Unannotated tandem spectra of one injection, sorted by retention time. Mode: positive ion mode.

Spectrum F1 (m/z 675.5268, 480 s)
339.2888 , 13
361.2751 , 11
362.2780 , 21
578.5219 , 777
610.5295 , 17
615.1833 , 15
617.1734 , 22
618.5098 , 25
618.5260 , 12
619.1733 , 10
619.3107 , 15
619.5183 , 1000
619.6249 , 25
675.5311 , 364

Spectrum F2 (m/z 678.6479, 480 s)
59.0634 , 42
240.2466 , 16
319.2190 , 18
339.2938 , 15
577.5263 , 30
578.5203 , 592
578.5768 , 21
580.5478 , 16
610.5351 , 14
617.1683 , 45
618.5203 , 48
619.5154 , 1000
675.3763 , 18
675.4634 , 24
675.5301 , 539
675.5889 , 22
675.6384 , 23
678.6548 , 158

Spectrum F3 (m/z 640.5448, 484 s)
264.2420 , 13
313.2739 , 46
327.2917 , 34
337.2734 , 83
338.2772 , 158
339.2846 , 187
340.2927 , 145
341.3011 , 203
342.3086 , 172
343.3120 , 113
371.0541 , 56
550.6283 , 167
565.5200 , 149
600.5524 , 25
603.5349 , 16
604.5379 , 74
605.5406 , 1000
623.5510 , 69

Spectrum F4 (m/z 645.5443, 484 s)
203.1796 , 16
269.2270 , 36
287.2371 , 93
337.2754 , 19
338.2775 , 32
339.2860 , 36
340.2925 , 29
341.3045 , 175
342.3089 , 39
343.3123 , 29
361.2742 , 22
550.6300 , 15
565.5251 , 13
604.5397 , 16
605.5399 , 286
627.5325 , 33
640.5764 , 113
645.5402 , 1000

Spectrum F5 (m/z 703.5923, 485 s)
59.0631 , 14
184.0738 , 18
203.1788 , 14
269.2273 , 39
287.2371 , 84
340.2912 , 10
341.3063 , 112
361.2805 , 27
604.5469 , 11
605.5387 , 124
627.5214 , 31
640.5797 , 31
643.4870 , 11
644.5262 , 21
645.5391 , 1000
645.6037 , 18

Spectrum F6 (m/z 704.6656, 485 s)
59.0635 , 125
184.0738 , 7
264.2692 , 6
287.2373 , 6
313.2749 , 7
341.3061 , 13
605.5394 , 16
627.5406 , 5
628.6019 , 37
644.5255 , 5
645.5381 , 185
646.6118 , 8
702.4305 , 6
704.6663 , 1000

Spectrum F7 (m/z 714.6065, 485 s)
313.2546 , 23
339.2911 , 13
365.3034 , 12
367.3200 , 72
369.3010 , 18
387.2899 , 57
389.3119 , 11
628.6013 , 50
645.5391 , 47
679.5635 , 55
697.5760 , 113
703.5908 , 10
704.5608 , 49
704.6660 , 1000
714.6006 , 302

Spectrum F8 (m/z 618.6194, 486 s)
189.1618 , 13
245.2305 , 33
263.2362 , 32
264.2702 , 131
279.0923 , 21
282.2781 , 18
295.0392 , 24
337.2169 , 16
337.2241 , 16
337.2743 , 1000
600.6074 , 35
618.6151 , 267

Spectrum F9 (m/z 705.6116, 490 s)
59.0634 , 159
262.2525 , 58
263.2554 , 51
264.2668 , 38
265.2721 , 41
379.2858 , 37
380.2873 , 43
407.3160 , 560
408.3187 , 733
555.5134 , 48
599.5018 , 86
600.5061 , 609
611.5981 , 46
628.5425 , 34
629.5495 , 360
629.6041 , 513
647.5610 , 1000
688.5576 , 307

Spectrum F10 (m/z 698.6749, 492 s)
310.3123 , 15
311.2574 , 21
313.2772 , 109
325.2751 , 68
327.2900 , 217
339.2892 , 211
341.3070 , 69
353.3065 , 100
355.3213 , 27
549.4753 , 19
591.5359 , 1000
593.5989 , 76
609.5403 , 69
626.5174 , 24
626.5727 , 343
656.1658 , 15
698.6759 , 49

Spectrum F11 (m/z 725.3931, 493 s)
313.2716 , 82
327.2890 , 147
339.2886 , 166
341.3036 , 56
351.3597 , 48
353.3045 , 100
591.5353 , 863
593.6002 , 49
609.5369 , 47
621.0211 , 39
626.5104 , 40
626.5681 , 303
665.0099 , 72
698.5291 , 105
698.5782 , 113
698.6282 , 90
698.6713 , 147
725.3961 , 1000

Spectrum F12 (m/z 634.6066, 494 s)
238.2494 , 21
250.2523 , 186
252.2660 , 13
262.2547 , 46
264.2677 , 174
268.2627 , 30
282.2789 , 26
337.2721 , 12
498.1477 , 18
557.1611 , 69
581.5419 , 11
598.5908 , 69
616.1745 , 309
616.5997 , 1000
634.6147 , 142

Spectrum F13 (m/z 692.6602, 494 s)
59.0643 , 61
250.2514 , 179
262.2526 , 52
264.2675 , 175
268.2634 , 23
282.2786 , 27
557.1653 , 58
577.5153 , 47
586.5897 , 39
598.5875 , 109
616.1755 , 209
616.6002 , 1000
634.4872 , 29
634.5209 , 90
634.6103 , 227
657.5770 , 23
675.5962 , 28
692.6635 , 417

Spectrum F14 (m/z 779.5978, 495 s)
183.0647 , 94
250.2546 , 10
387.2878 , 16
388.2945 , 12
577.5229 , 13
597.5400 , 24
598.5910 , 17
616.1746 , 27
616.6026 , 138
634.5120 , 12
634.6137 , 20
655.6152 , 18
675.5831 , 12
692.6044 , 31
692.6638 , 100
697.5149 , 11
744.6227 , 14
779.5952 , 1000

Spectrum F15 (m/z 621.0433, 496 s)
146.8718 , 70
148.8882 , 28
217.0232 , 13
232.9839 , 101
250.9938 , 91
269.0027 , 35
324.9083 , 105
335.2626 , 22
342.9165 , 106
358.9160 , 11
360.9257 , 30
427.0086 , 397
445.0222 , 657
603.0303 , 487
621.0409 , 1000

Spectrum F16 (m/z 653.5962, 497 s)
269.0021 , 76
337.2744 , 68
338.2736 , 59
339.2915 , 136
340.2925 , 139
342.9170 , 84
353.3060 , 139
354.3092 , 140
355.3223 , 103
356.3229 , 93
360.9304 , 79
427.0125 , 170
445.0209 , 482
603.0305 , 401
618.5524 , 1000
621.0389 , 584
636.5670 , 78
653.5978 , 198

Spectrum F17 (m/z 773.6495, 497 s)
184.0721 , 74
264.2680 , 56
339.2876 , 55
340.2917 , 43
353.3042 , 64
354.3073 , 59
355.3194 , 44
445.0243 , 92
603.0272 , 92
614.6236 , 157
618.5501 , 523
621.0419 , 112
632.6329 , 700
653.4619 , 51
653.5636 , 437
653.6238 , 92
755.6479 , 75
773.6475 , 1000

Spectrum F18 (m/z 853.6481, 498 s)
162.9564 , 6
184.0734 , 6
615.4119 , 11
638.6433 , 35
659.5296 , 5
670.5900 , 12
712.6310 , 11
762.6296 , 87
784.5819 , 33
794.5798 , 145
821.7059 , 404
850.9531 , 9
853.6595 , 1000

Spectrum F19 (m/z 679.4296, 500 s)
239.2375 , 20
343.0573 , 21
355.2845 , 663
383.3148 , 221
399.1183 , 35
411.3458 , 25
455.1801 , 116
467.4118 , 16
511.2426 , 647
523.4713 , 267
551.5047 , 230
567.3059 , 249
619.1655 , 17
623.3686 , 306
626.5539 , 14
628.5497 , 1000
644.5632 , 20
679.4319 , 470

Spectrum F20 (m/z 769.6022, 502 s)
59.0631 , 59
311.2365 , 55
341.3085 , 35
355.2816 , 210
381.3004 , 424
383.3154 , 586
409.3326 , 48
455.3162 , 107
549.4864 , 431
577.5198 , 261
619.5292 , 102
623.4994 , 119
628.5372 , 229
646.5537 , 122
654.5692 , 1000
654.6421 , 68
728.5356 , 86
728.5786 , 908

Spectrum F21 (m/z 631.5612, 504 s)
252.2680 , 98
253.2716 , 62
264.2686 , 1000
265.2718 , 735
282.2786 , 165
283.2824 , 105
339.2896 , 24
563.5377 , 65
579.5338 , 162
587.5924 , 43
601.6121 , 79
605.5445 , 47
605.6046 , 434
613.6090 , 361
623.5614 , 38
623.6171 , 60
629.6289 , 37

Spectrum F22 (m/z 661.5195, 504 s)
252.2678 , 40
253.2716 , 29
264.2692 , 512
265.2724 , 374
282.2786 , 65
283.2837 , 54
601.6033 , 30
605.6016 , 24
613.6106 , 127
630.6154 , 17
631.5615 , 65
631.6212 , 1000
661.5190 , 155

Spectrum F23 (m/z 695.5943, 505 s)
59.0631 , 29
252.2674 , 23
264.2678 , 257
265.2714 , 166
282.2799 , 45
283.2827 , 28
313.2101 , 17
323.2259 , 20
580.5353 , 300
601.6074 , 34
605.6015 , 19
613.6099 , 102
630.6309 , 15
631.6223 , 1000
635.4886 , 29
661.5147 , 300
661.5834 , 149
693.3420 , 25

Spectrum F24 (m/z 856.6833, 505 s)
184.0730 , 166
195.0349 , 11
694.6686 , 12
706.6783 , 82
786.6011 , 25
844.5732 , 14
844.6791 , 1000
856.6741 , 449

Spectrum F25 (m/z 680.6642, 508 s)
59.0626 , 15
239.2362 , 21
245.2262 , 23
263.2367 , 82
313.2743 , 10
379.2841 , 102
381.2998 , 79
383.3159 , 763
407.3157 , 1000
409.3309 , 62
575.5030 , 964
603.5339 , 79
631.5668 , 13
663.5573 , 26
670.6103 , 670
678.4363 , 20
680.6588 , 44

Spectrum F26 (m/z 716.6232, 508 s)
239.2359 , 26
245.2280 , 20
263.2396 , 55
313.2720 , 14
367.3213 , 12
379.2840 , 78
381.3047 , 67
383.3154 , 624
407.3156 , 832
409.3310 , 49
575.5035 , 1000
603.5341 , 69
670.6143 , 28
680.5807 , 695
680.6622 , 31
681.5847 , 37
699.5904 , 29
716.6167 , 62

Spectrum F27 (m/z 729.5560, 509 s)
264.2683 , 25
309.1807 , 12
335.2025 , 11
347.2023 , 11
612.6046 , 41
630.6162 , 251
648.6263 , 25
669.5190 , 10
670.5944 , 14
670.6176 , 11
671.5654 , 1000
671.6116 , 865
729.5523 , 284

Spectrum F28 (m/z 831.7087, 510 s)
184.0731 , 500
185.0761 , 73
186.0770 , 25
688.6326 , 23
811.7062 , 17
813.7088 , 14
829.7160 , 1000

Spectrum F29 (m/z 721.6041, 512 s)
59.0634 , 83
184.0722 , 14
407.3148 , 11
429.2971 , 13
575.5033 , 14
580.5374 , 35
597.4866 , 15
661.5043 , 10
685.5365 , 1000

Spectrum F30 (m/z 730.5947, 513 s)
184.0724 , 45
287.2376 , 21
339.2883 , 73
347.2024 , 22
383.3160 , 45
392.2954 , 31
409.3291 , 131
411.3475 , 18
431.3107 , 28
457.3292 , 53
580.5379 , 40
589.5480 , 17
625.5203 , 68
645.5400 , 27
685.5336 , 216
713.5764 , 50
721.5037 , 463
721.5847 , 1000

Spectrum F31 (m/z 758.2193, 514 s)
184.0727 , 55
221.0841 , 23
239.0940 , 12
281.0508 , 90
299.0611 , 80
341.0187 , 39
355.0712 , 51
359.0297 , 35
407.3165 , 26
409.3316 , 22
415.0371 , 53
429.0896 , 84
503.1069 , 119
601.5203 , 59
623.5021 , 20
706.5982 , 56
711.5530 , 1000
758.2224 , 978

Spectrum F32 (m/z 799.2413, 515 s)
184.0729 , 23
217.0170 , 281
281.0497 , 23
299.0618 , 101
355.0690 , 46
359.0271 , 41
393.0330 , 23
411.0467 , 575
415.0377 , 55
429.0883 , 72
503.1066 , 96
587.0555 , 115
605.0744 , 212
711.5518 , 283
758.2190 , 1000
758.5710 , 193
781.0869 , 51
799.2472 , 203

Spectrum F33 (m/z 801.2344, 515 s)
217.0172 , 505
411.0458 , 1000
412.0504 , 69
503.1117 , 61
587.0575 , 288
589.0536 , 60
605.0301 , 42
605.0745 , 327
607.0670 , 57
658.9899 , 46
711.5511 , 236
740.9941 , 96
758.2241 , 712
758.5731 , 195
781.0809 , 130
799.0989 , 150
799.1268 , 48
799.2491 , 487

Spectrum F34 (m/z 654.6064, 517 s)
299.2572 , 12
311.2585 , 19
313.2739 , 30
327.2886 , 40
339.2894 , 288
341.3055 , 77
353.3048 , 68
355.3212 , 288
367.3203 , 51
381.3055 , 11
381.3369 , 33
383.3510 , 32
395.3518 , 13
619.5648 , 1000
636.6247 , 45
637.5759 , 71
654.6135 , 693

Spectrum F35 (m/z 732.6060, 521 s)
184.0733 , 134
395.3173 , 19
397.3294 , 19
407.3163 , 74
409.3321 , 101
433.3312 , 69
435.3457 , 115
437.3622 , 28
575.5002 , 22
579.5347 , 107
589.5193 , 20
599.5033 , 69
618.6202 , 31
627.5345 , 136
694.5977 , 82
694.6807 , 665
715.5884 , 81
732.6121 , 1000

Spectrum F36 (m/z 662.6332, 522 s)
262.2535 , 54
264.2683 , 37
280.2634 , 13
600.6098 , 13
618.6177 , 107
626.6214 , 25
644.6343 , 295
658.6104 , 1000

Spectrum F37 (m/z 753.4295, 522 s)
262.2534 , 77
421.3327 , 95
423.3453 , 136
579.5276 , 189
601.5210 , 93
618.6207 , 81
626.6222 , 104
636.6323 , 66
644.6319 , 452
650.6456 , 201
658.6081 , 1000
662.5242 , 64
662.6493 , 86
668.6511 , 501
720.5417 , 188
720.6025 , 456
720.6993 , 563
753.4307 , 367

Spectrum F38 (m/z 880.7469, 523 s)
277.2170 , 30
491.4056 , 29
551.4999 , 157
579.5318 , 36
589.4813 , 349
644.6358 , 168
650.6425 , 81
658.6098 , 296
662.6368 , 33
668.6519 , 132
720.5540 , 68
720.6059 , 142
720.6964 , 196
721.5931 , 98
753.4235 , 74
753.5770 , 60
845.7216 , 121
880.7532 , 1000

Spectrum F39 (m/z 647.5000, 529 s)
313.2756 , 102
341.3051 , 213
369.3384 , 133
607.5643 , 1000
625.5773 , 16
642.6016 , 158
645.4653 , 11

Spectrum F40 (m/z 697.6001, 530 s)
59.0626 , 10
239.2378 , 21
247.2426 , 11
265.2534 , 35
381.3016 , 88
383.3161 , 507
408.0441 , 13
409.3308 , 777
411.3491 , 30
549.4902 , 14
577.5168 , 1000
605.5443 , 52
664.6544 , 24
680.4229 , 13
682.5950 , 989
682.6755 , 16
697.6016 , 56

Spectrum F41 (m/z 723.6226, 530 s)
59.0642 , 216
381.2999 , 24
383.3178 , 77
409.3327 , 149
577.5207 , 259
605.5541 , 16
662.6073 , 18
682.5954 , 228
682.6374 , 31
697.4928 , 37
697.5385 , 15
697.5598 , 27
697.5991 , 82
697.6440 , 20
697.7073 , 25
705.5989 , 15
706.4952 , 84
723.6205 , 1000

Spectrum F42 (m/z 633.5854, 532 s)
252.2686 , 95
253.2714 , 62
264.2690 , 1000
265.2722 , 763
282.2787 , 159
283.2822 , 129
368.3875 , 23
369.3919 , 33
599.5047 , 363
603.6238 , 114
607.5667 , 114
615.6260 , 426
631.6360 , 56

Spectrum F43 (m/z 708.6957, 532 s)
59.0643 , 117
264.2694 , 12
265.2531 , 10
407.3145 , 19
409.3310 , 235
411.3469 , 84
435.3464 , 105
575.5021 , 115
603.5335 , 150
632.6320 , 44
633.5876 , 28
633.6311 , 28
650.6440 , 16
668.6182 , 11
687.5518 , 21
691.5854 , 11
706.4587 , 12
708.6890 , 1000

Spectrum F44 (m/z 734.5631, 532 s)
59.0637 , 47
184.0732 , 133
264.2686 , 48
407.3149 , 34
409.3317 , 589
411.3471 , 183
435.3466 , 326
437.3611 , 97
463.3769 , 76
573.4875 , 63
575.5039 , 311
601.5220 , 43
603.5322 , 374
616.1758 , 51
632.6343 , 72
708.5953 , 109
708.6962 , 1000
734.5687 , 302

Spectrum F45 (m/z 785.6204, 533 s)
59.0638 , 45
184.0726 , 290
432.3486 , 64
433.3541 , 51
450.3611 , 49
451.3651 , 52
598.4875 , 62
599.5014 , 226
603.5237 , 51
609.1956 , 54
708.6887 , 71
734.5671 , 72
734.6345 , 50
734.7080 , 52
744.5517 , 49
744.5881 , 100
749.5452 , 549
749.6255 , 1000

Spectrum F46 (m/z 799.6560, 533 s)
184.0734 , 174
185.0785 , 27
487.3793 , 27
598.4883 , 27
599.4953 , 36
599.5283 , 24
600.5084 , 26
603.5322 , 26
734.5735 , 70
734.6160 , 33
734.7158 , 46
749.5450 , 222
749.6315 , 370
768.6274 , 41
784.6479 , 27
785.5880 , 1000
785.6502 , 211
799.6594 , 233

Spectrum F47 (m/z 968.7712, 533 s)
184.0730 , 140
185.0752 , 25
599.5010 , 25
689.6440 , 470
749.5452 , 36
749.6163 , 54
749.6519 , 23
770.5880 , 56
770.6204 , 23
785.5925 , 145
785.6572 , 27
799.6823 , 36
830.2036 , 30
830.5425 , 22
830.5825 , 107
830.6951 , 1000
889.4294 , 23
968.7728 , 203

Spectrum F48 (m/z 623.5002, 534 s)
161.1329 , 14
163.1465 , 15
252.2674 , 32
264.2685 , 689
337.2728 , 71
563.3408 , 14
579.5328 , 41
600.6115 , 17
601.5168 , 13
602.5129 , 787
602.6219 , 44
614.1887 , 21
614.4780 , 52
614.5031 , 45
614.5566 , 24
614.6223 , 623
621.5267 , 11
623.5030 , 1000

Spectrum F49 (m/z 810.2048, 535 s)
264.2699 , 30
311.2602 , 57
313.2741 , 39
339.2882 , 53
395.3516 , 65
421.3661 , 35
423.3813 , 77
557.1575 , 28
579.5351 , 388
616.1763 , 893
658.6432 , 175
659.5967 , 535
672.6233 , 1000
676.6576 , 65
677.6053 , 42
694.5348 , 39
694.6339 , 189
810.2032 , 947

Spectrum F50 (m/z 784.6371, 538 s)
184.0733 , 502
185.0762 , 30
463.3773 , 131
465.3947 , 26
487.3790 , 52
489.3948 , 26
597.4888 , 35
599.5045 , 31
601.5173 , 32
623.5014 , 45
625.5181 , 22
713.5685 , 1000
725.5086 , 27
767.6216 , 62
782.0989 , 23

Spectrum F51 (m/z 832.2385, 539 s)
147.1165 , 14
221.0839 , 15
235.0528 , 22
281.0502 , 25
291.1158 , 57
299.0608 , 10
347.1780 , 98
355.0694 , 94
385.2280 , 29
403.2383 , 13
415.0355 , 12
429.0894 , 13
441.2911 , 153
503.1091 , 15
591.3958 , 62
645.4159 , 10
647.4581 , 1000
832.2379 , 477

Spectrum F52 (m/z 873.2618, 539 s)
59.0634 , 100
184.0732 , 461
299.0609 , 34
355.0706 , 100
359.0290 , 25
429.0950 , 30
441.2963 , 23
503.1110 , 32
575.4927 , 75
599.4965 , 39
601.5141 , 22
647.4554 , 447
656.1733 , 22
814.6433 , 28
832.2333 , 780
855.7126 , 31
855.7500 , 24
873.2635 , 1000

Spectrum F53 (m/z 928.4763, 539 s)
59.0649 , 24
184.0733 , 58
355.0781 , 11
575.4882 , 12
575.5151 , 13
599.5000 , 12
647.4601 , 83
832.2372 , 161
855.7414 , 12
870.4279 , 16
872.7030 , 1000
873.2622 , 441
873.3817 , 12
873.6948 , 11
873.7469 , 10
901.4727 , 46
928.4767 , 519

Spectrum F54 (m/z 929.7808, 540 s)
59.0639 , 50
575.5054 , 5
647.4534 , 31
832.2415 , 57
855.7189 , 10
861.4111 , 7
870.4145 , 15
872.7081 , 290
873.2620 , 134
873.3968 , 7
894.7466 , 6
901.4677 , 44
902.4626 , 17
902.4977 , 6
911.7214 , 7
926.8433 , 7
927.7761 , 8
929.7859 , 1000

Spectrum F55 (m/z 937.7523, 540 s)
59.0647 , 12
195.0364 , 10
615.5040 , 10
616.4991 , 14
647.4535 , 17
832.2404 , 26
862.4312 , 10
872.7085 , 145
873.2590 , 64
901.4639 , 18
902.4816 , 31
920.7362 , 17
928.4822 , 163
928.7820 , 59
929.4832 , 176
929.5440 , 15
929.7859 , 931
937.7438 , 1000

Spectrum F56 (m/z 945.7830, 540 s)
59.0636 , 26
615.4955 , 6
616.4929 , 8
624.5016 , 6
872.7144 , 24
873.2616 , 10
902.7333 , 6
928.4820 , 22
928.7667 , 5
929.4894 , 28
929.7914 , 146
937.6219 , 9
937.6599 , 6
937.7435 , 499
942.7896 , 9
945.7815 , 1000

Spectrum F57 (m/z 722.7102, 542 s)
59.0642 , 147
337.2757 , 26
423.3496 , 45
423.3821 , 33
425.3606 , 54
449.3636 , 47
575.4988 , 53
579.5289 , 25
603.5345 , 23
646.6514 , 130
664.6606 , 25
685.6130 , 90
686.6388 , 186
696.6186 , 51
696.6837 , 69
720.5892 , 40
720.6508 , 45
722.7111 , 1000

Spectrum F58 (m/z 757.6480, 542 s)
184.0739 , 30
407.3142 , 28
423.3473 , 51
425.3608 , 87
449.3607 , 43
575.5020 , 70
603.5375 , 25
646.6479 , 90
685.6119 , 55
686.6389 , 69
687.6221 , 28
696.6066 , 28
696.6774 , 37
720.6397 , 37
722.5182 , 48
722.6255 , 216
722.7095 , 1000
757.6480 , 157

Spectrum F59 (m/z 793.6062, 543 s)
184.0732 , 153
197.0806 , 26
355.1905 , 16
463.3772 , 36
465.3932 , 10
489.3919 , 19
573.4871 , 38
599.5023 , 32
652.5367 , 27
729.5562 , 11
735.5640 , 17
743.6118 , 15
760.5816 , 1000
761.5815 , 15
775.6102 , 18
793.6086 , 611

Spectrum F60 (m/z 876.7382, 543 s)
59.0639 , 21
184.0732 , 22
197.0804 , 21
575.4932 , 23
577.5181 , 69
579.5252 , 24
602.5261 , 28
603.5311 , 63
652.5363 , 38
729.5502 , 22
735.5660 , 35
760.5865 , 421
760.6530 , 40
793.2067 , 30
793.6071 , 746
793.7309 , 18
841.7336 , 42
876.7390 , 1000

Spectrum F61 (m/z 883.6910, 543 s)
577.5165 , 91
602.5236 , 29
603.5238 , 66
603.5491 , 22
624.5076 , 40
729.5650 , 27
735.5695 , 24
760.5805 , 184
760.6484 , 29
793.1859 , 25
793.6089 , 435
841.7318 , 34
876.4839 , 134
876.5841 , 25
876.6639 , 83
876.7454 , 1000
876.8385 , 22
883.6953 , 860

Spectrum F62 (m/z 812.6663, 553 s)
184.0729 , 47
409.3319 , 97
411.3468 , 80
437.3622 , 24
465.3918 , 22
491.4093 , 43
515.4083 , 52
517.4256 , 30
571.4706 , 31
573.4862 , 23
577.5168 , 25
597.4863 , 32
605.5490 , 131
618.1807 , 35
625.5132 , 26
710.6280 , 227
795.6478 , 63
812.6711 , 1000

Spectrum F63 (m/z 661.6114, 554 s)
252.2714 , 30
253.2724 , 16
264.2687 , 242
265.2722 , 161
282.2799 , 26
283.2823 , 30
292.2993 , 51
293.3017 , 36
310.3126 , 7
311.3087 , 6
349.3402 , 10
396.4213 , 18
397.4162 , 8
631.6637 , 22
643.6549 , 82
659.5038 , 15
659.5538 , 18
661.6149 , 1000

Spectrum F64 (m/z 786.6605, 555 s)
184.0729 , 441
439.3788 , 33
465.3932 , 76
467.4089 , 41
487.3745 , 24
489.3929 , 35
513.3909 , 30
519.4376 , 25
573.4856 , 22
575.5047 , 80
597.4874 , 26
599.4999 , 54
601.5182 , 27
603.5360 , 22
625.5143 , 27
736.6417 , 55
741.5988 , 1000
769.6327 , 44

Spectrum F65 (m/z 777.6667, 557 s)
184.0743 , 31
463.3764 , 226
465.3918 , 297
467.4097 , 60
489.3892 , 133
491.4071 , 123
517.4199 , 33
547.4711 , 53
573.4872 , 166
575.5002 , 115
601.5178 , 264
660.6678 , 24
687.6237 , 30
700.6616 , 25
745.6318 , 37
762.5891 , 115
762.6568 , 1000
777.6628 , 153

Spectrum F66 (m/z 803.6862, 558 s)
59.0635 , 144
463.3744 , 100
465.3920 , 177
467.4103 , 56
489.3951 , 61
491.4090 , 97
547.4677 , 28
573.4869 , 111
575.4998 , 72
601.5158 , 179
629.5482 , 29
722.6528 , 33
745.6335 , 76
762.6549 , 1000
777.5403 , 30
777.5693 , 84
777.6666 , 206
803.6776 , 799

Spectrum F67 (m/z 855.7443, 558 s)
463.3770 , 51
465.3906 , 106
489.3947 , 53
573.4827 , 77
573.4991 , 34
575.4962 , 66
577.5168 , 60
599.5018 , 84
601.5165 , 120
745.6303 , 43
762.5886 , 47
762.6603 , 521
777.5502 , 33
777.6595 , 101
777.6938 , 40
803.6805 , 796
837.7320 , 40
855.7377 , 1000

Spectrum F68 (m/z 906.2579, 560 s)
221.0837 , 22
281.0508 , 22
295.1020 , 14
299.0618 , 19
341.0175 , 24
355.0697 , 120
359.0276 , 27
429.0882 , 184
503.1076 , 18
549.4869 , 20
551.5042 , 26
575.5030 , 49
577.5180 , 39
793.6288 , 27
821.6463 , 29
849.7596 , 15
866.7204 , 146
906.2597 , 1000

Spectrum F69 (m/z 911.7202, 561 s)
59.0630 , 12
197.0800 , 18
235.0958 , 14
299.0626 , 15
355.0688 , 49
359.0299 , 17
429.0880 , 71
575.5076 , 10
576.5090 , 19
729.5576 , 36
761.5878 , 14
793.6144 , 137
821.6419 , 68
851.6689 , 9
894.7337 , 11
905.7810 , 175
906.2571 , 539
911.7256 , 1000

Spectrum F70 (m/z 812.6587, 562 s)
197.0808 , 116
311.2370 , 19
467.4096 , 178
489.3948 , 17
491.4090 , 93
539.4079 , 56
573.4906 , 17
575.5015 , 18
599.5024 , 55
601.5198 , 25
623.5019 , 53
625.5168 , 20
771.6489 , 22
777.6183 , 14
788.6118 , 18
788.6763 , 167
795.6323 , 142
812.6689 , 1000

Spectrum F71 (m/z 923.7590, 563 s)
277.2167 , 12
569.4551 , 9
575.4966 , 18
577.5237 , 20
595.4752 , 17
599.5021 , 55
601.5182 , 121
603.5313 , 67
613.4840 , 17
615.4979 , 252
617.5137 , 166
641.5117 , 33
643.5283 , 11
879.7465 , 49
897.7524 , 175
903.7704 , 81
914.7670 , 691
923.7644 , 1000

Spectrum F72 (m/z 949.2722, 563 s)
599.5042 , 14
601.5187 , 38
603.5276 , 17
615.4997 , 46
617.5154 , 28
641.5089 , 23
897.7498 , 45
903.7788 , 14
914.6788 , 12
914.7762 , 152
923.5751 , 39
923.6296 , 15
923.7591 , 1000
949.2801 , 70

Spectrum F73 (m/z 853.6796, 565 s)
59.0634 , 133
817.6109 , 190
850.9837 , 17
853.6815 , 1000

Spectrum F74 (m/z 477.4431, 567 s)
149.1331 , 41
154.0625 , 30
161.1318 , 34
181.0862 , 31
189.1623 , 51
197.0804 , 409
211.0952 , 28
217.1942 , 51
219.1018 , 28
231.1028 , 27
237.1143 , 33
257.2262 , 27
435.2863 , 50
449.3015 , 72
455.3162 , 123
467.3146 , 1000
467.4181 , 29
477.4429 , 665

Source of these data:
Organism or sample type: Rattus norvegicus
Preparation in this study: Lipid extraction from supraspinatus muscle.
Material: supraspinatus muscle
Health: rotator cuff tear
Setting: left shoulder
Time: 30 days after surgery
Study: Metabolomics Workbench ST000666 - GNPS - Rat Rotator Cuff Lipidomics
